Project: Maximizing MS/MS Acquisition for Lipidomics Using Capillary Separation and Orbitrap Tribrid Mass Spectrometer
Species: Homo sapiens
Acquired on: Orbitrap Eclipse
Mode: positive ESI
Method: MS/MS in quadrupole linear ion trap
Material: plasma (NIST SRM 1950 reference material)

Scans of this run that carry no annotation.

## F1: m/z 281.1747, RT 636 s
| m/z | rel. int. |
|---|---|
| 117.0581 | 100 |
| 162.9890 | 54 |
| 266.9741 | 50 |
| 57.0001 | 44 |
| 165.0031 | 37 |
| 164.0591 | 33 |
| 72.9590 | 32 |
| 151.0410 | 27 |
| 123.0770 | 25 |
| 69.0060 | 22 |

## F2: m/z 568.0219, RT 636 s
| m/z | rel. int. |
|---|---|
| 526.8231 | 100 |
| 426.2950 | 64 |
| 202.0350 | 45 |
| 411.9980 | 29 |
| 83.9990 | 26 |
| 285.1730 | 24 |
| 527.4310 | 22 |
| 123.1540 | 21 |
| 326.1511 | 21 |
| 532.9351 | 20 |

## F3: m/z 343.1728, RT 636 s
| m/z | rel. int. |
|---|---|
| 105.0340 | 100 |
| 163.0380 | 93 |
| 85.0290 | 78 |
| 123.0711 | 78 |
| 90.9690 | 68 |
| 72.9250 | 56 |
| 202.0600 | 51 |
| 177.0730 | 46 |
| 81.0600 | 45 |
| 283.0710 | 42 |

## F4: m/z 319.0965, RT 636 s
| m/z | rel. int. |
|---|---|
| 99.0010 | 100 |
| 120.9910 | 68 |
| 227.0790 | 60 |
| 122.9960 | 45 |
| 303.0601 | 22 |
| 275.1721 | 15 |
| 68.9610 | 14 |
| 149.0030 | 13 |
| 171.1650 | 13 |
| 263.1070 | 12 |

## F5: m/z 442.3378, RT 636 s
| m/z | rel. int. |
|---|---|
| 216.1591 | 100 |
| 123.1360 | 86 |
| 335.1730 | 72 |
| 285.1851 | 52 |
| 99.0531 | 50 |
| 201.9861 | 47 |
| 81.0431 | 25 |
| 334.7360 | 24 |
| 228.2360 | 23 |
| 183.9750 | 22 |

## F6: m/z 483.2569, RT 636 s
| m/z | rel. int. |
|---|---|
| 123.1640 | 100 |
| 237.1401 | 42 |
| 184.0250 | 42 |
| 409.2231 | 41 |
| 465.1241 | 38 |
| 423.3300 | 27 |
| 448.3470 | 26 |
| 422.9660 | 25 |
| 102.0570 | 24 |
| 454.7480 | 24 |

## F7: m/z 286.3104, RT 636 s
| m/z | rel. int. |
|---|---|
| 201.0780 | 100 |
| 135.0240 | 15 |
| 112.0650 | 7 |
| 171.0530 | 4 |
| 69.0530 | 4 |
| 86.0651 | 4 |
| 173.0330 | 3 |
| 84.0600 | 3 |
| 143.0401 | 3 |
| 57.0080 | 2 |

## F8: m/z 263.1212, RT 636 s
| m/z | rel. int. |
|---|---|
| 221.0280 | 100 |
| 164.0330 | 26 |
| 164.9390 | 19 |
| 162.9460 | 14 |
| 149.0480 | 6 |
| 203.1150 | 6 |
| 123.0360 | 6 |
| 95.0190 | 6 |
| 81.0731 | 6 |
| 245.1730 | 5 |

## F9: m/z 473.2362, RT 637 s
| m/z | rel. int. |
|---|---|
| 102.0460 | 100 |
| 123.0390 | 73 |
| 193.0320 | 51 |
| 216.1660 | 34 |
| 258.1500 | 32 |
| 455.0740 | 28 |
| 237.1940 | 28 |
| 303.0601 | 27 |
| 385.0700 | 25 |
| 148.9871 | 24 |

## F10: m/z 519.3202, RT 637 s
| m/z | rel. int. |
|---|---|
| 102.0670 | 100 |
| 122.9960 | 60 |
| 421.2861 | 49 |
| 392.3490 | 43 |
| 503.2180 | 37 |
| 255.0671 | 34 |
| 485.1640 | 32 |
| 485.5580 | 31 |
| 414.2300 | 30 |
| 300.9010 | 29 |

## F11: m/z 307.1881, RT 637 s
| m/z | rel. int. |
|---|---|
| 99.0330 | 100 |
| 113.1140 | 27 |
| 163.9750 | 19 |
| 165.0260 | 19 |
| 288.0981 | 18 |
| 247.1751 | 14 |
| 125.0971 | 14 |
| 69.0910 | 12 |
| 121.0611 | 11 |
| 143.0861 | 11 |

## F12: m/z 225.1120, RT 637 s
| m/z | rel. int. |
|---|---|
| 54.9100 | 100 |
| 225.1151 | 98 |
| 81.0411 | 33 |
| 105.0151 | 20 |
| 79.0030 | 12 |
| 56.9030 | 5 |
| 146.9730 | 4 |
| 95.0450 | 4 |
| 109.0410 | 4 |
| 207.1270 | 3 |
